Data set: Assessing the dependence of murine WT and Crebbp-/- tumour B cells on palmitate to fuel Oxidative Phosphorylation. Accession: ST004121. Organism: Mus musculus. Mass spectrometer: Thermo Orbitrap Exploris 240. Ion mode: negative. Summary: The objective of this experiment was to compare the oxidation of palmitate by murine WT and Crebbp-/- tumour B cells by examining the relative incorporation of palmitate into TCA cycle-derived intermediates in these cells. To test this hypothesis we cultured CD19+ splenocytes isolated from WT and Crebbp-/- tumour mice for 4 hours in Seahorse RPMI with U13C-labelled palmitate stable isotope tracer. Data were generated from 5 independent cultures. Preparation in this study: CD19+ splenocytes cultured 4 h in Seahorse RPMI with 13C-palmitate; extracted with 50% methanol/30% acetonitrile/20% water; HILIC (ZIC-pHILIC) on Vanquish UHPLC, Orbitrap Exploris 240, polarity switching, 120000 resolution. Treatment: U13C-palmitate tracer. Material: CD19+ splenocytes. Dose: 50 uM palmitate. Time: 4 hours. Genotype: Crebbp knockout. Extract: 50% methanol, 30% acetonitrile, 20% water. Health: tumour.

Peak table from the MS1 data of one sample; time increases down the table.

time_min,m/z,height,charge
7.18,292.067,1.8e5,-
7.18,211.001,1.5e5,-
7.18,239.077,1.1e5,-
7.18,167.054,7.9e4,-
7.18,422.089,4.4e4,-
7.18,351.108,3.9e4,-
7.18,174.008,3.7e4,-
7.18,500.261,3.6e4,-
7.20,292.016,6.9e5,-
7.20,310.078,3.6e5,1
7.20,307.095,2.5e5,1
7.20,358.135,1.9e5,1
7.20,329.077,8.0e4,-
7.20,293.015,7.1e4,-
7.20,158.044,5.4e4,-
7.20,540.226,4.9e4,-
7.20,294.013,4.1e4,-
7.20,166.061,3.9e4,-
7.22,329.139,2.4e5,1
7.22,369.993,5.6e4,-
7.22,562.208,5.4e4,-
7.22,518.182,4.3e4,-
7.23,72.009,1.1e5,-
7.23,166.023,6.2e4,-
7.23,304.135,4.7e4,-
7.23,189.140,4.2e4,-
7.25,166.059,5.7e4,-
7.26,113.024,1.8e5,-
7.26,390.144,1.6e5,1
7.26,328.156,4.7e4,-
7.28,215.033,4.0e5,1
7.28,349.162,2.0e5,1
7.28,242.052,1.0e5,-
7.28,601.232,8.3e4,-
7.28,117.929,3.6e4,-
7.29,71.014,3.2e5,-
7.29,254.015,2.1e5,-
7.29,179.056,2.0e5,-
7.29,209.030,1.8e5,-
7.29,248.057,7.5e4,-
7.29,623.214,6.0e4,-
7.29,270.102,4.7e4,-
7.29,300.112,4.3e4,-
7.31,129.019,7.2e5,-
7.31,191.020,6.6e5,-
7.31,361.007,9.4e4,-
7.31,235.954,5.5e4,-
7.31,359.119,5.1e4,-
7.31,285.536,4.6e4,-
7.31,417.188,4.0e4,-
7.32,757.271,6.7e4,-
7.32,524.139,6.4e4,-
7.32,568.165,5.9e4,-
7.32,166.051,5.0e4,-
7.32,353.043,4.3e4,-
7.34,572.080,4.8e5,1
7.34,313.051,4.0e5,-
7.34,546.183,2.3e5,1
7.34,375.950,1.8e5,-
7.34,693.180,9.4e4,-
7.34,265.148,4.6e4,-
7.34,206.010,4.0e4,-
7.34,382.048,4.0e4,-
7.35,671.198,1.6e5,-
7.35,164.000,1.3e5,-
7.35,299.969,8.1e4,-
7.35,298.972,8.0e4,-
7.35,310.997,6.5e4,-
7.35,629.089,6.2e4,-
7.35,483.095,5.1e4,-
7.35,818.195,4.8e4,-
7.35,484.087,3.6e4,-
7.37,126.003,6.7e5,-
7.37,304.071,6.5e5,1
7.37,607.107,2.0e5,-
7.37,364.092,1.7e5,-
7.37,796.213,8.8e4,-
7.37,304.980,6.8e4,-
7.37,479.924,5.8e4,-
7.37,197.975,5.0e4,-
7.37,419.957,4.5e4,-
7.37,609.102,4.0e4,-
7.39,732.122,1.3e5,-
7.39,124.011,1.1e5,-
7.39,857.137,1.1e5,-
7.39,411.984,8.5e4,-
7.39,286.978,7.7e4,-
7.39,668.031,5.8e4,-
7.39,400.950,3.9e4,-
7.40,585.125,5.8e5,1
7.40,460.110,2.7e5,1
7.40,223.933,5.5e4,-
7.40,298.047,4.7e4,-
7.40,147.045,3.7e4,-
7.42,710.139,3.4e5,1
7.42,835.154,2.8e5,1
7.42,401.946,1.3e5,-
7.42,165.058,1.0e5,-
7.42,808.119,9.3e4,-
7.42,191.035,7.7e4,-
